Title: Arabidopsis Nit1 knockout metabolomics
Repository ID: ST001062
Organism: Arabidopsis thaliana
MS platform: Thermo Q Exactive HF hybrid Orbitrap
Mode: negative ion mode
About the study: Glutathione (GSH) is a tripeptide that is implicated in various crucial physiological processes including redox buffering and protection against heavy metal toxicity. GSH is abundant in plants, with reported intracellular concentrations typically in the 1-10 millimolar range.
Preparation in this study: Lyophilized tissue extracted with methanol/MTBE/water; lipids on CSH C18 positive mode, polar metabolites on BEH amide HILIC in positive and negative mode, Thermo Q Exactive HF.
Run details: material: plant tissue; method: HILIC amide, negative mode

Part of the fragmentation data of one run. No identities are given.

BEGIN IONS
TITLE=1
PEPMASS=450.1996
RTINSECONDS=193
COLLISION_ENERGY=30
146.965 3
63.991 8
61.987 100
END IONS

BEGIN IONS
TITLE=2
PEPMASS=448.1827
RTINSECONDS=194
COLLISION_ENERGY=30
61.987 100
END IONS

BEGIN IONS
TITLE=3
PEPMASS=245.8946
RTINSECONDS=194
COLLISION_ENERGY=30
245.895 48
199.901 41
61.987 100
END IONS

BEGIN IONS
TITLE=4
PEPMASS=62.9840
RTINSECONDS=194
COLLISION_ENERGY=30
62.991 31
62.984 100
END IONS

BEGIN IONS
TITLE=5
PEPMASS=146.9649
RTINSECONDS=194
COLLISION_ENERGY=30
61.987 100
END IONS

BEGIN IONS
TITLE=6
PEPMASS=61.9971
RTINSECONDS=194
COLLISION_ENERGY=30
61.987 100
END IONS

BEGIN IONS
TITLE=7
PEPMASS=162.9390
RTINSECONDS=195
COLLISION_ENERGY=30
116.920 7
61.987 100
END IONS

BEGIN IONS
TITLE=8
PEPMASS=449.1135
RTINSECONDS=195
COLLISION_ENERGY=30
61.987 100
END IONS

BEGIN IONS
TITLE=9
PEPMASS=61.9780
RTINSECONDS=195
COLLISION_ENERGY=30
61.987 100
END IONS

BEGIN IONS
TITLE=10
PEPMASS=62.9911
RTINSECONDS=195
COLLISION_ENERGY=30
62.991 30
62.984 100
END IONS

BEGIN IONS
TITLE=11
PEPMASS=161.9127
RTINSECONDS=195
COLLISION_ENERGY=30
161.913 27
115.920 100
61.987 5
END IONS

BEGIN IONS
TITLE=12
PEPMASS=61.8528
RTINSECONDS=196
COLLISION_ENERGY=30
61.987 100
END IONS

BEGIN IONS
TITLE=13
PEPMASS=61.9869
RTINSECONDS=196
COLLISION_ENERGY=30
61.987 100
END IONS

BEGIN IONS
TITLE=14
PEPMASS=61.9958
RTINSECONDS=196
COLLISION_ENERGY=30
61.987 100
END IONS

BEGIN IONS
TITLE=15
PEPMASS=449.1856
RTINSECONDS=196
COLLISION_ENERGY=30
62.984 2
61.987 100
END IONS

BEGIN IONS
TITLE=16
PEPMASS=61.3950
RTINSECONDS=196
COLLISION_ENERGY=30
61.853 67
61.421 24
61.396 100
61.392 36
END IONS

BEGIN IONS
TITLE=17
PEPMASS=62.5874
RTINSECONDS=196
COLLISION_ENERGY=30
62.991 1
62.984 3
61.987 100
END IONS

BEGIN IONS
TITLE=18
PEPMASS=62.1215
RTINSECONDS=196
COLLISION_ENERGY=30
61.987 100
END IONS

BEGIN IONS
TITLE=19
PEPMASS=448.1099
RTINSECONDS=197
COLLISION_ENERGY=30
61.987 100
END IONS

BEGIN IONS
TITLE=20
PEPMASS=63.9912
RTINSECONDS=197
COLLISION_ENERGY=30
63.991 100
END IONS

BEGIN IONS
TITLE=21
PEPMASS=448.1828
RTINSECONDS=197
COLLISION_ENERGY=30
61.987 100
END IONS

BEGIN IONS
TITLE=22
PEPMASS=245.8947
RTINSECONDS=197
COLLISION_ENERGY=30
245.895 39
199.901 42
61.987 100
END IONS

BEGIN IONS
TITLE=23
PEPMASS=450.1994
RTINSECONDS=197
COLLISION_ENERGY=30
146.965 2
63.991 8
61.987 100
END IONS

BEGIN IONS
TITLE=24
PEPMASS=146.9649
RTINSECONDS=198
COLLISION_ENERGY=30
61.987 100
END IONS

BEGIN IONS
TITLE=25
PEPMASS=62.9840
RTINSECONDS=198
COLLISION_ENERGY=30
62.991 31
62.984 100
END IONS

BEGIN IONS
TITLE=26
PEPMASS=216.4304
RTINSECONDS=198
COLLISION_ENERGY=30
188.894 100
135.810 31
124.890 33
103.602 28
93.474 25
85.028 30
64.839 27
55.279 24
53.156 28
END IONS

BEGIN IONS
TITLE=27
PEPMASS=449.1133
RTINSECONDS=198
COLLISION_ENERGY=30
61.987 100
END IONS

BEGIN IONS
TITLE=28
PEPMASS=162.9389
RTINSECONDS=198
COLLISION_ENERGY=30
116.920 6
61.987 100
END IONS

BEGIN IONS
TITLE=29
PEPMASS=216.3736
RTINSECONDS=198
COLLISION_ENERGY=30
188.894 85
124.890 100
103.955 75
91.009 74
END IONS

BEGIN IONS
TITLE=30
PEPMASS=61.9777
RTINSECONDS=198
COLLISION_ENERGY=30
61.987 100
END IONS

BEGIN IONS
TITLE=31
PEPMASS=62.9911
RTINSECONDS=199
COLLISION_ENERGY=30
62.991 29
62.984 100
END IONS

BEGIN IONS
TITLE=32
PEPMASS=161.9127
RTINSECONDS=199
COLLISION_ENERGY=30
161.913 30
115.920 100
61.987 7
END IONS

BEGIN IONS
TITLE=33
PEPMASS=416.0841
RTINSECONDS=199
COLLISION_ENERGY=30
61.987 100
END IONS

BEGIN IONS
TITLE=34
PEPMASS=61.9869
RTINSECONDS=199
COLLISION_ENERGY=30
61.987 100
END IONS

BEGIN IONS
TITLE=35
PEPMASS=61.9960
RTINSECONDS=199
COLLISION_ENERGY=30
61.987 100
END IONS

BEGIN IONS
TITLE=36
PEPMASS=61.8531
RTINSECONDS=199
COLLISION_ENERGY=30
61.987 100
END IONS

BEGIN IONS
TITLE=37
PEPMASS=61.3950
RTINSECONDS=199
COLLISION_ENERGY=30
61.855 39
61.851 26
61.580 26
61.420 12
61.395 100
END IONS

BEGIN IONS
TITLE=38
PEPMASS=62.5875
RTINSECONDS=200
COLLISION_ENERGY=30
62.991 1
62.984 3
61.987 100
END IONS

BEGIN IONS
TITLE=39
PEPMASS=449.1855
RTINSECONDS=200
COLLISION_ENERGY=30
61.987 100
END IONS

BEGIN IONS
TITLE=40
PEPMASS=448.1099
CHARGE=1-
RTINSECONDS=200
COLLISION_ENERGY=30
61.987 100
END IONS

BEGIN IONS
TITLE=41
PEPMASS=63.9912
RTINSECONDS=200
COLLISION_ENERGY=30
63.991 100
END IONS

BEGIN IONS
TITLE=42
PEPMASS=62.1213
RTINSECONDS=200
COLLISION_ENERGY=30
61.987 100
END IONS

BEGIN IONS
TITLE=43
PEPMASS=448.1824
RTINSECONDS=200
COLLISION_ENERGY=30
61.987 100
END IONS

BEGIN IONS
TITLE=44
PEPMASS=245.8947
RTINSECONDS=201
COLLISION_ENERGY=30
245.895 39
199.901 42
61.987 100
END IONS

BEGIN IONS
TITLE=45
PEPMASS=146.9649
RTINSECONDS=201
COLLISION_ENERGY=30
61.987 100
END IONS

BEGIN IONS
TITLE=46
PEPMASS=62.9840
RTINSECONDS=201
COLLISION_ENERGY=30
62.991 29
62.984 100
END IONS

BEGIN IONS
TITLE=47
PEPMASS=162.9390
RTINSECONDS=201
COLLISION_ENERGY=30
116.920 6
61.987 100
END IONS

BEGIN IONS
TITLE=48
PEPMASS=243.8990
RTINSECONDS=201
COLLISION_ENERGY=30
243.899 46
197.906 45
151.913 2
61.987 100
END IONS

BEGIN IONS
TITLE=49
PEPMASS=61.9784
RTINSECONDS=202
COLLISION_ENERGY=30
61.987 100
END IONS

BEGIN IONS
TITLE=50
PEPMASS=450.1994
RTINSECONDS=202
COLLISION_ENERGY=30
63.991 12
61.987 100
END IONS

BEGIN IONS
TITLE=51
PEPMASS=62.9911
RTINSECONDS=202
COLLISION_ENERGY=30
62.991 30
62.984 100
END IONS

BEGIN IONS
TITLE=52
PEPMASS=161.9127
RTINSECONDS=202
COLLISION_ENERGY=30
161.913 28
115.920 100
61.987 6
END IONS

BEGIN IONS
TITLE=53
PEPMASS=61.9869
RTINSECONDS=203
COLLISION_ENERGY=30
61.987 100
END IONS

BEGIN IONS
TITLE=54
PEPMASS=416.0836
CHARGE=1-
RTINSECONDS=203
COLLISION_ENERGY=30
61.987 100
END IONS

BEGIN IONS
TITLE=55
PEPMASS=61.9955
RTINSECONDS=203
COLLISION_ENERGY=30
61.987 100
END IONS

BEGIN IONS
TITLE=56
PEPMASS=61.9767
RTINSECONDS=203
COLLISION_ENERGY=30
61.987 100
END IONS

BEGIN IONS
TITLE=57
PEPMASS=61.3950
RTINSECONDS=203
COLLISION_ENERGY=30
61.854 100
61.579 23
61.420 21
61.394 88
END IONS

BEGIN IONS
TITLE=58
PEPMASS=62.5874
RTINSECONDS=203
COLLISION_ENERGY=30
62.991 1
62.984 3
61.987 100
END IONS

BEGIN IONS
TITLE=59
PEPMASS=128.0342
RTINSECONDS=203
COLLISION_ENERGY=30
128.034 100
82.028 1
END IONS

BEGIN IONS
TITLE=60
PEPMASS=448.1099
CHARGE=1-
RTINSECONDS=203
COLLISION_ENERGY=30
61.987 100
END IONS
